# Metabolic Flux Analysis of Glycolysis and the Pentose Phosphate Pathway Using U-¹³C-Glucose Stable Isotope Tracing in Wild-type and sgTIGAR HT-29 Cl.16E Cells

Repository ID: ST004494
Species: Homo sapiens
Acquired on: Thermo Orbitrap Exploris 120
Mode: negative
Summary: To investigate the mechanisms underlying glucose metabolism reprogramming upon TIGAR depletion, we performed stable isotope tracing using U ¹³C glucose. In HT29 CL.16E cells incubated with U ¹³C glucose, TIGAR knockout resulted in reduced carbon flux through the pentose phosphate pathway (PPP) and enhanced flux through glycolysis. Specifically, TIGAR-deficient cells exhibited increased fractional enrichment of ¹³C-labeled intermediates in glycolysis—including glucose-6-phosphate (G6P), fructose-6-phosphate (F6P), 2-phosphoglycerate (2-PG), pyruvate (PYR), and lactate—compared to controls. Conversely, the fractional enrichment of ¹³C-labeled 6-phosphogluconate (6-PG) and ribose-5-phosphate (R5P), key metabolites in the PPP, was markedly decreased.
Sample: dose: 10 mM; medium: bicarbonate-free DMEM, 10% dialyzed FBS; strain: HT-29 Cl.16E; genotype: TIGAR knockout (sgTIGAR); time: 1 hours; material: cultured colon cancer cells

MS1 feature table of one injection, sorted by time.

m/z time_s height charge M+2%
322.0609 133 2.9e5 1 -
166.0784 133 2.3e5 - -
165.0689 133 2.1e5 - -
203.0866 133 3.6e5 - -
168.9894 133 3.1e5 - -
120.0316 133 2.1e5 - -
515.1388 133 7.3e5 - -
306.0834 133 4.2e5 1 -
597.1419 134 3.8e5 - -
115.0401 134 1.9e5 - -
88.0404 134 1.8e5 - -
328.0779 134 3.0e5 1 -
89.0244 134 2.8e5 - -
492.0841 134 3.4e5 1 -
85.0043 135 4.6e5 - -
387.0261 136 1.8e5 1 -
143.9915 136 4.0e5 - -
305.0231 136 3.0e5 1 -
223.0201 136 2.1e5 - -
317.1483 139 7.6e5 1 -
243.0622 139 6.1e5 1 -
153.0306 139 2.1e5 - -
265.1479 139 2.0e5 - -
534.2176 139 1.9e5 - -
208.0649 139 1.2e6 1 5
272.0990 139 5.7e5 1 -
436.2404 139 5.1e5 - -
600.2467 139 4.7e5 - -
343.1724 139 4.1e5 1 18
293.1755 139 2.2e5 - -
611.1761 139 2.1e5 - -
518.2435 140 6.4e5 - -
85.0043 140 4.1e5 - -
425.1756 140 2.7e5 - -
682.2496 140 2.3e5 1 -
88.0404 140 2.3e5 - -
201.0710 140 2.1e5 - -
377.1226 140 1.9e5 - -
616.2205 140 1.8e5 - -
378.1204 140 3.0e5 1 -
190.0430 140 1.9e5 - -
578.2521 140 1.9e5 1 -
545.1472 140 1.8e5 - -
267.0907 140 1.7e5 - -
202.0788 140 1.0e6 1 -
365.1669 140 9.7e5 1 -
447.1701 140 8.9e5 1 -
529.1731 140 5.0e5 1 -
299.1379 140 4.2e5 1 12
359.1499 140 3.3e5 1 -
671.3202 140 2.0e5 1 -
188.0460 140 6.5e5 - -
203.0866 140 6.0e5 - -
496.2491 140 2.2e5 1 -
519.2472 140 1.9e5 - -
209.1547 141 6.4e5 - -
288.0765 141 4.8e5 - -
441.1531 141 2.3e5 1 -
246.0281 141 1.7e5 - -
116.9286 141 5.3e5 - -
253.1445 141 2.9e5 1 -
290.1610 141 2.5e5 - -
354.1020 141 1.8e5 - -
114.0561 141 3.6e5 - -
294.0935 142 2.7e5 1 -
376.0965 142 4.0e5 1 -
458.0997 142 3.0e5 1 -
178.0510 143 3.7e5 1 -
119.9470 143 2.6e5 - -
305.0231 144 3.7e5 - -
143.9915 145 5.2e5 - -
223.0201 145 2.4e5 - -
387.0261 145 2.5e5 1 -
119.9470 145 3.0e5 - -
181.0506 146 1.9e5 1 -
132.0125 146 1.7e6 1 -
214.0155 146 7.4e5 - -
131.0911 147 3.3e5 - -
318.0006 147 1.7e5 - -
216.9901 148 1.5e6 - -
189.9711 148 2.6e5 1 -
166.0179 148 6.2e5 - -
287.0142 148 7.8e5 1 11
189.9711 149 2.8e5 - -
168.0246 149 1.8e5 - -
166.0179 150 8.7e5 - -
376.0965 150 2.2e5 - -
285.0892 150 1.4e6 1 5
157.0367 150 7.1e5 - -
131.0844 150 2.1e5 - -
367.0921 150 1.9e5 - -
213.0938 150 2.7e5 - -
447.1700 151 3.6e5 1 -
204.0858 151 3.1e5 - -
215.0649 151 9.4e5 1 -
188.0460 151 4.1e5 - -
253.1445 151 2.9e5 - -
293.1756 151 2.5e5 - -
529.1732 151 2.3e5 - -
97.0043 151 2.2e5 - -
